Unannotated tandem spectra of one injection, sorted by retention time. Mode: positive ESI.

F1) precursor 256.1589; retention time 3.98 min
239.1273	4
195.0590	3
182.0579	3
164.0772	11
163.0757	100
153.1249	3
123.0441	3
121.1023	3
106.0367	5
105.0343	28

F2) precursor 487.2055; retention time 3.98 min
411.6551	5
326.1452	24
325.9697	5
325.1442	100
223.0787	6
179.0741	6
178.0630	9
153.0549	5
107.0521	12
105.0779	5

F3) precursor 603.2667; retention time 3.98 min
601.3045	9
460.1346	9
368.1398	12
367.1361	30
366.1375	22
365.1360	100
318.1562	9
302.1840	9
282.2609	9
261.1089	12

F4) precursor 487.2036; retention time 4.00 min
485.5085	10
484.2497	11
327.1398	12
326.1458	17
325.1454	100
261.1090	17
251.0649	13
133.0728	11
107.0495	25
102.0653	10

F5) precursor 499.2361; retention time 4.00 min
439.2205	10
290.1817	9
262.1144	21
261.1098	100
227.0527	8
163.1109	9
161.0582	10
144.0739	10
137.1039	10
133.0924	10

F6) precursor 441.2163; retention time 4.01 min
439.2235	73
427.3133	73
425.3128	100
375.1726	73
339.2211	68
316.1944	62
233.1749	59
203.1264	68
176.1644	78
159.1212	70

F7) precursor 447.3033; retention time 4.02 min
434.2066	11
433.2059	100
389.1853	4
217.1041	6
173.0827	6
167.0317	4
155.0709	7
127.0761	5
113.0595	9
111.0438	15

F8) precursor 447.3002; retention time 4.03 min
434.2100	16
433.2060	100
364.0504	4
273.1436	4
254.1363	4
166.1004	4
155.0715	9
127.0736	4
113.0614	10
111.0444	6

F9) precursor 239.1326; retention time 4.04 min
221.1185	1
204.1791	1
170.9551	1
164.0793	14
163.0758	100
123.0444	2
118.0967	1
117.0910	9
106.0383	1
105.0338	28

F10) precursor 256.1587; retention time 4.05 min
239.1242	12
165.0797	5
164.0791	14
163.0759	100
145.0697	3
131.1080	2
123.0441	3
118.0983	5
117.0908	15
105.0337	23

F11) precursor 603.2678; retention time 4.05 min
545.3156	9
416.9075	12
366.1363	26
365.1351	100
262.1093	14
261.1102	48
230.1338	9
168.0999	9
163.0736	15
147.1182	9

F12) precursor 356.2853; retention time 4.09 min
354.2322	100
275.1187	60
274.1171	56
265.1819	53
210.1222	51
186.1474	51
163.0744	98
147.0797	56
121.1070	56
81.9894	65

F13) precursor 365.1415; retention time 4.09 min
365.1371	100
346.1773	5
252.1688	5
221.1468	5
205.0778	5
193.1037	5
183.1110	5
117.0671	6
111.0796	5
95.0498	6

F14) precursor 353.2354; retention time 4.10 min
353.2302	100
351.2089	13
336.2287	7
323.1507	6
300.0689	7
276.0723	6
241.0484	7
210.2200	6
210.1566	9
139.0803	7

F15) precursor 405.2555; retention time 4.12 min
403.2373	11
388.2414	26
387.2372	100
369.2264	32
246.1413	10
245.1409	35
227.1314	16
217.1441	9
189.1165	19
171.1008	16

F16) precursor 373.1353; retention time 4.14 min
343.0806	89
328.0534	30
327.0475	56
299.0546	57
282.0523	27
271.0592	30
199.0258	30
181.0140	36
163.0753	27
153.0183	100

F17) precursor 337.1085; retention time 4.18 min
337.1050	100
335.2190	16
305.1322	7
268.9963	8
257.2454	7
235.1036	8
205.1575	9
135.0792	7
131.9709	9
123.9676	8

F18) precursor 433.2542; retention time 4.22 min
433.2519	13
431.2432	8
416.2313	14
415.2333	56
397.2214	20
246.1453	17
245.1389	100
228.1316	8
227.1270	44
171.1032	11

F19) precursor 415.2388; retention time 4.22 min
398.2447	18
397.2198	20
379.2385	25
259.1172	17
243.1488	17
227.1281	100
189.1139	40
125.0954	26
125.0590	20
97.1011	25

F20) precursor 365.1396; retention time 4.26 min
365.1358	100
363.2147	7
346.0182	5
273.0254	6
267.1605	6
254.0634	5
171.1189	5
169.0809	5
125.0614	5
107.0888	5

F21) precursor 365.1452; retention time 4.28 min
363.2159	88
361.7252	59
313.1863	61
307.1813	100
241.0209	49
239.1233	51
230.1007	54
208.0754	51
121.1045	54
121.0411	54

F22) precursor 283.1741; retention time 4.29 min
226.1279	4
190.1344	4
189.1281	31
188.0727	4
147.0809	16
134.0696	4
133.0667	12
121.0663	8
108.0532	12
107.0498	100

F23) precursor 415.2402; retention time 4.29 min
397.2167	34
376.0936	23
264.1080	24
227.1281	75
189.1110	100
171.1025	31
147.0386	22
143.1020	23
131.0521	24
125.0978	44

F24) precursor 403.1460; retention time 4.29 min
373.0909	75
343.0481	86
330.0706	66
327.0812	100
327.0494	58
315.0479	65
311.0566	66
301.0729	99
298.0831	51
256.0732	53

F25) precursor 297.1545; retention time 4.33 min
275.2569	10
257.2469	15
246.0966	8
239.2362	8
217.1189	8
185.1395	8
133.0635	11
125.1680	9
108.0538	11
107.0488	100

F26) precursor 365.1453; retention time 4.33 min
363.2064	100
345.1938	28
237.1035	28
216.0977	35
212.9964	32
177.0574	28
171.1031	32
157.0639	29
143.0900	31
128.9891	27

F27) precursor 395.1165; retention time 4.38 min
393.2610	23
393.2219	24
380.0837	100
362.0460	24
347.1392	22
264.1659	22
219.0919	25
179.0310	22
177.0890	28
155.0249	21

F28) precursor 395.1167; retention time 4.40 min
393.1829	100
383.1393	55
380.0919	52
331.2165	52
298.2806	52
203.1432	95
183.1024	52
149.0268	64
143.0994	57
99.0410	55

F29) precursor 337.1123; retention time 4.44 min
335.1834	100
315.0464	14
308.1663	17
295.8239	15
290.2527	13
185.0826	13
177.1129	15
149.0924	14
147.0681	12

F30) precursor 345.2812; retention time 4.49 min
343.1178	1
328.2024	1
307.1252	1
299.2717	3
228.2246	2
227.2194	18
226.2178	100
164.0809	2
163.0762	8
105.0340	6

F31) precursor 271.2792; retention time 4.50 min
254.2494	36
251.1465	8
248.1249	7
241.2382	20
240.2317	100
205.0179	7
179.0816	7
139.1518	7
107.0887	9
102.8844	6

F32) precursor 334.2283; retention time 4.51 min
299.1855	53
281.1754	53
171.1381	100
154.1288	20
153.1279	46
149.0585	64
135.1179	36
129.0556	90
111.0435	46
105.0346	34

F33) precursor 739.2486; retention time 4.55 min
427.2492	7
426.1241	12
425.1203	46
395.0688	10
338.1059	23
337.1994	15
337.1060	100
333.2000	11
177.0983	9
150.0237	8

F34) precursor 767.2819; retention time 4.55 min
650.7654	8
425.1200	45
423.1087	8
410.1074	11
367.1427	10
366.2858	9
366.1390	36
365.2744	26
365.1977	8
365.1367	100

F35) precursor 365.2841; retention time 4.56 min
363.2585	12
321.2875	18
308.2719	18
307.2715	59
263.2188	49
262.2140	100
240.2318	20
208.0867	9
179.1030	11
126.0533	31

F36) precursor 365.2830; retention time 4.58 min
349.2083	67
346.2472	23
328.1699	43
308.2656	33
307.2721	63
262.2149	100
240.2326	38
165.0157	23
157.1259	35
126.0516	42

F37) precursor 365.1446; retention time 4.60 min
349.2501	39
349.2108	100
339.9793	31
320.1411	33
285.2881	40
262.2114	46
234.1288	31
187.1657	33
110.0717	33
105.0350	34

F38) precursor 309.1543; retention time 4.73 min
277.1223	100
235.0748	83
229.0874	72
187.0779	54
185.0950	76
163.0751	50
162.0667	83
161.0594	80
137.0605	95
107.0497	48

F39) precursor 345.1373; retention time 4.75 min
345.1321	100
343.2106	9
343.1175	30
291.1884	8
240.2309	17
164.0816	18
163.0761	42
137.1341	7
106.0359	8
105.0339	12

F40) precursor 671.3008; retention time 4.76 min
668.3700	96
598.0421	100
583.3434	93
545.5752	89
331.6763	89
228.1323	100
205.1032	93
174.0938	89
171.1343	93
133.0855	100

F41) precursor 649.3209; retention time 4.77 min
629.4435	27
578.3029	30
338.1114	33
217.1081	35
173.0861	40
155.0699	100
145.0659	36
137.0666	26
117.1035	28
111.0442	44

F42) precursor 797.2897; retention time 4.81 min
456.1333	11
455.1298	31
426.0840	12
425.0830	14
367.2081	8
366.1381	24
365.1987	11
365.1370	100
338.1564	8
288.2916	9

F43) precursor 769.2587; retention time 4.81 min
455.1327	36
425.0829	29
341.1983	10
338.1077	11
337.2328	20
337.1047	85
336.2216	32
335.2184	100
295.1952	10
119.0869	9

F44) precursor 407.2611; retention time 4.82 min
404.2702	28
390.2452	73
389.2465	100
328.1377	27
288.1735	28
278.2801	27
173.0749	27
137.1318	32
121.0378	39
93.0696	36

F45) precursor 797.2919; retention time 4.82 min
792.9790	10
455.1313	56
425.0835	15
367.2446	11
366.1399	33
365.1356	100
363.1784	11
171.0876	10
127.0837	11
111.0753	10

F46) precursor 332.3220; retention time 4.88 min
330.2348	30
314.2953	25
294.2804	31
279.2318	25
270.2803	20
251.2413	23
169.1221	20
149.0604	100
105.0325	22
98.9839	40

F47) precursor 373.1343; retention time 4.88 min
371.1861	81
313.0639	81
299.0557	64
284.0908	71
269.0712	79
268.0717	83
257.0508	71
238.0636	74
187.1576	64
135.0432	100

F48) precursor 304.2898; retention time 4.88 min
268.2635	100
256.2652	47
238.2630	53
222.1040	53
191.1112	55
159.0811	58
149.1070	61
122.0844	61

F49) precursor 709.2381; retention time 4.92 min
396.1154	20
395.1082	100
391.1982	11
366.0684	13
365.1384	22
365.0633	31
337.1066	43
335.2151	22
246.0499	10
236.1381	11

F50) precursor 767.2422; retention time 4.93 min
427.2542	4
413.1111	4
397.1155	5
396.1129	28
396.0657	4
395.1099	100
366.0674	6
365.0660	10
338.1090	3
105.0718	3

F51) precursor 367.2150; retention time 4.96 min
367.2119	19
365.1365	100
349.2803	5
347.1397	5
331.1808	5
324.1023	5
279.1897	7
260.1361	7
188.1382	5
115.0794	5

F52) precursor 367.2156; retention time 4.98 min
365.1360	100
351.1703	5
348.2497	9
341.0912	4
301.0583	4
292.2207	5
277.2165	4
243.0900	4
207.1013	6
122.1064	4

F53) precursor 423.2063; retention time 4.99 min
423.2009	100
421.2845	14
421.2596	16
421.2288	9
412.3771	6
412.2278	6
171.1418	9
153.0215	6
133.1015	9
121.0388	10

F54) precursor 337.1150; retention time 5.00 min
335.2185	100
259.8090	49
229.1154	45
217.1014	60
206.8181	45
178.0774	47
159.0460	43
143.1091	40
120.0783	51
111.0439	40

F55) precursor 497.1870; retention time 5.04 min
457.1452	86
445.2961	82
443.2795	100
433.2242	79
382.2371	79
224.1202	86
179.0683	89
163.0321	82
141.1181	100
131.0862	93

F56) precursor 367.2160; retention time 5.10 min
365.2426	5
365.1375	100
349.2839	4
349.1093	4
299.1674	5
295.2054	4
275.1977	4
247.0832	5
243.0994	5
141.1135	4

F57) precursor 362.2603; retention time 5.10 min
327.2178	78
309.2092	29
199.1709	100
182.1705	20
181.1600	56
164.0814	37
163.1462	21
163.0761	88
129.0556	88
111.0424	33

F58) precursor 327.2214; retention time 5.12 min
288.2816	6
286.2819	8
285.2773	12
269.2650	24
268.2637	100
256.1751	6
249.1062	7
203.0755	6
200.1819	6
95.0886	6

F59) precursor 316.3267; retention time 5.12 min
300.2931	58
261.0411	16
251.2021	14
223.1839	14
163.1169	16
150.0697	16
149.0604	100
119.0891	18
106.0400	17
105.0324	14

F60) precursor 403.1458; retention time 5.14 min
388.1135	99
373.0938	100
357.0605	56
329.0703	71
315.0516	37
309.0384	58
284.0730	46
259.0586	57
256.0687	42
135.0445	50

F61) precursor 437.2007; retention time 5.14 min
437.1942	100
435.2791	8
409.6928	4
359.1959	4
337.0350	3
311.0996	4
257.7749	3
253.2179	3
197.2000	4
146.1023	3

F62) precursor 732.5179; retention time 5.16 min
437.1991	12
319.3058	20
318.3000	98
317.3215	30
316.3201	100
300.2902	7
282.2809	10
157.0863	7
120.1044	13
118.0802	7

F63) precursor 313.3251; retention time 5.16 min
313.3217	85
294.2859	33
268.2663	79
261.2177	26
254.1139	23
184.1319	26
149.0587	100
147.1229	23
121.1044	24
95.0839	26

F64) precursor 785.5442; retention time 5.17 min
437.1870	3
415.2144	2
374.2813	1
373.3306	2
372.3293	19
371.3268	85
270.2706	2
269.2680	16
268.2643	100
211.2028	2

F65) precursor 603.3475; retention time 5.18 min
585.3265	36
567.3151	32
549.3111	15
416.2348	21
415.2326	100
398.2220	20
397.2201	51
228.1314	18
227.1277	61
125.0981	22

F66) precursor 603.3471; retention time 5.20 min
586.3241	28
585.3275	35
568.3185	22
567.3151	65
416.2403	32
415.2329	100
398.2234	32
397.2209	36
365.1382	21
227.1276	67

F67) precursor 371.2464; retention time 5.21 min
369.2238	10
349.1538	6
338.2808	8
331.1626	7
299.1484	8
269.2669	24
268.2630	100
268.1687	7
227.1276	7
199.0694	7

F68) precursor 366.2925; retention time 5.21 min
326.0773	62
309.2229	65
303.2285	54
243.1041	100
227.0946	62
179.0923	57
171.0824	57
127.0389	51
116.9831	54
109.0314	65

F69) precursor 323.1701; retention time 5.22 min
321.1076	48
281.1177	66
230.1306	49
177.0892	52
176.0825	100
151.0766	94
147.0794	69
141.0684	49
133.0668	77
103.0570	46

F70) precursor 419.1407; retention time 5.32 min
417.1861	100
390.0860	28
350.6711	30
345.0497	28
313.0335	28
303.0346	30
284.2617	28
259.1076	37
226.9568	30
172.1737	30

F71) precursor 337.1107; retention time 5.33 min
335.2180	100
319.2197	19
313.2036	21
293.1968	28
217.0721	22
195.1311	20
191.1030	21
119.0891	23
105.0371	30

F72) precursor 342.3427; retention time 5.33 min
340.1212	9
263.0944	9
215.1373	8
163.0746	100
149.0585	10
135.0815	9
118.0889	10
105.0327	21
102.0894	11
97.0665	10

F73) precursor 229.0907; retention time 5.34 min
229.0869	100
197.0074	10
168.0560	5
152.0467	8
151.0385	39
146.9614	5
108.0205	7
106.0408	7
105.0340	20
95.0521	6

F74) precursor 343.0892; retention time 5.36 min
284.0320	15
283.0282	18
265.0157	25
194.9773	11
163.0765	23
150.9850	15
150.0617	15
149.0610	47
120.1032	16
105.0345	100

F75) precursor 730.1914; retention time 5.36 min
435.0794	20
434.0778	100
420.0636	14
417.0681	15
416.0643	56
215.0215	10
179.0008	13
160.9929	9
149.0603	34
105.0332	13

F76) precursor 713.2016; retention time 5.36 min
418.0902	9
417.0858	28
400.0788	37
399.0751	100
337.1068	8
267.0507	11
215.0230	15
179.0006	13
160.9889	11
149.0610	29

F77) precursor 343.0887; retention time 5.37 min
284.0292	12
283.0281	28
267.0144	16
265.0197	19
220.9882	8
163.0762	31
150.0646	9
149.0610	100
106.0361	11
105.0347	65

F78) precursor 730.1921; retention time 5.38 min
435.0763	33
434.0750	100
417.0716	23
416.0652	60
345.0612	13
337.1088	15
284.0720	12
215.0203	13
179.0021	17
149.0601	72

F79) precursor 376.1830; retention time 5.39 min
341.2353	5
277.2232	4
191.0646	5
167.1064	4
150.0639	18
149.0593	100
129.0532	5
106.0402	4
105.0340	24
101.0613	4

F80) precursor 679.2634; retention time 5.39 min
619.3543	8
366.1380	34
365.1368	92
365.0145	8
339.8331	9
338.1083	15
337.1030	100
219.1013	8
203.1067	8
96.0974	8

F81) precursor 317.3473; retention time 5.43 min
298.3048	8
279.2368	6
272.2932	6
245.2268	6
150.0642	20
149.0607	100
125.1347	5
111.1152	6
106.0879	6
105.0335	26

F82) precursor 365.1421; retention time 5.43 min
363.2288	100
349.2155	76
309.1461	76
245.0468	67
240.9652	73
205.1546	85
180.0542	76
162.0134	70
145.0517	64
130.0639	64

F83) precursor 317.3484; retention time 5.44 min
299.2589	9
263.2362	9
245.2257	10
221.2298	10
167.1424	12
161.1340	10
150.0630	11
149.0603	100
109.1000	8
105.0335	26

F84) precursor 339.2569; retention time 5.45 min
337.1993	4
337.1045	100
289.0382	3
213.0894	5
211.0993	3
206.8725	3
163.0816	3
149.0998	3
141.9608	3
125.9746	3

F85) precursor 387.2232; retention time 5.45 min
254.2469	14
238.1564	11
237.1478	41
192.1120	14
191.1072	100
173.0975	21
158.0710	12
135.0806	19
117.0698	13
105.0731	12

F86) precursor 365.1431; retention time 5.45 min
344.6660	71
306.1367	96
296.1217	75
289.2242	75
271.1659	71
243.0963	100
201.0915	89
176.1328	68
171.0305	71
135.0399	68

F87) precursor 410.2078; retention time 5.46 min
410.2027	100
359.2526	13
244.0612	13
223.0651	13
221.2250	13
217.0839	13
213.0285	13
182.0901	13
130.0549	13
99.0826	14

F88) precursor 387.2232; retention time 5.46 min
385.2544	21
369.2017	23
353.2224	12
254.2525	16
237.1488	77
192.1119	11
191.1068	100
173.0979	13
135.0803	21
107.0497	22

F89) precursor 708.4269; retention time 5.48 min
708.4216	54
691.3856	64
674.3802	46
673.3771	100
601.3176	51
473.2729	48
401.2143	53
273.1693	56
201.1116	91
111.0452	37

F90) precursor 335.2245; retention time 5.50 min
333.2057	61
297.1523	30
219.1127	26
201.7658	35
155.1068	26
151.1508	27
151.0648	26
150.0601	45
149.0595	100
137.1225	29

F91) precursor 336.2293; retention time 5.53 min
336.2253	100
295.1474	64
277.1801	61
271.1003	67
226.0831	64
197.0968	76
195.1228	61
166.1234	61
163.0805	61
143.0877	67

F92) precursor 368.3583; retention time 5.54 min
366.2642	65
366.1383	100
351.2151	77
335.2418	37
278.8409	38
268.2729	35
183.1002	35
161.0961	35
111.0816	34
91.0571	38

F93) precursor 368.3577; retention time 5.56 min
366.1414	100
246.1592	34
233.9315	27
209.1550	29
190.1671	29
131.0704	27
125.0369	30
122.1086	34
120.1045	29
115.0858	34

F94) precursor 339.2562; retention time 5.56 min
337.2348	18
337.1051	100
303.2287	6
273.1042	7
212.0824	6
200.1679	7
194.9980	6
187.1442	7
159.1189	6
137.1319	6

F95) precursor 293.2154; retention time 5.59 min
291.1914	48
278.2171	34
247.2020	60
239.1785	37
159.1196	40
155.0869	33
152.1188	34
151.1124	100
149.0923	33
133.1028	72

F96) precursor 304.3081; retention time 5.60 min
232.1801	47
215.1986	50
212.2341	100
167.1397	60
115.9319	50
113.0642	50
91.0543	58

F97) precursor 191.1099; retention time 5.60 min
191.1070	100
183.0625	4
163.0018	5
147.0820	5
145.0660	7
135.0816	13
133.0642	5
131.0476	4
115.0550	15
107.0490	8

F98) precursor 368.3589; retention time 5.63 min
366.1402	100
364.0807	18
342.9849	17
246.0375	18
202.1133	18
193.1450	19
165.1333	17
135.1185	27
102.9308	20
102.0934	20

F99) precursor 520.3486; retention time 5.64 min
502.3243	38
239.1310	27
211.0425	19
185.0758	19
184.0728	100
163.0719	25
124.9990	51
105.1116	30
105.0359	19
104.1077	35

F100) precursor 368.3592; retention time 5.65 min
366.1376	100
311.1944	24
224.1770	33
215.1228	24
201.1168	29
147.9973	24
107.0867	28
106.0707	28
93.0677	28

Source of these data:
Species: Homo sapiens
Mass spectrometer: maXis
Study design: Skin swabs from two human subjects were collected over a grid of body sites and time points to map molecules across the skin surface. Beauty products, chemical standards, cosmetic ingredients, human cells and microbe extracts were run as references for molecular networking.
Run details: material: skin swab
Dataset: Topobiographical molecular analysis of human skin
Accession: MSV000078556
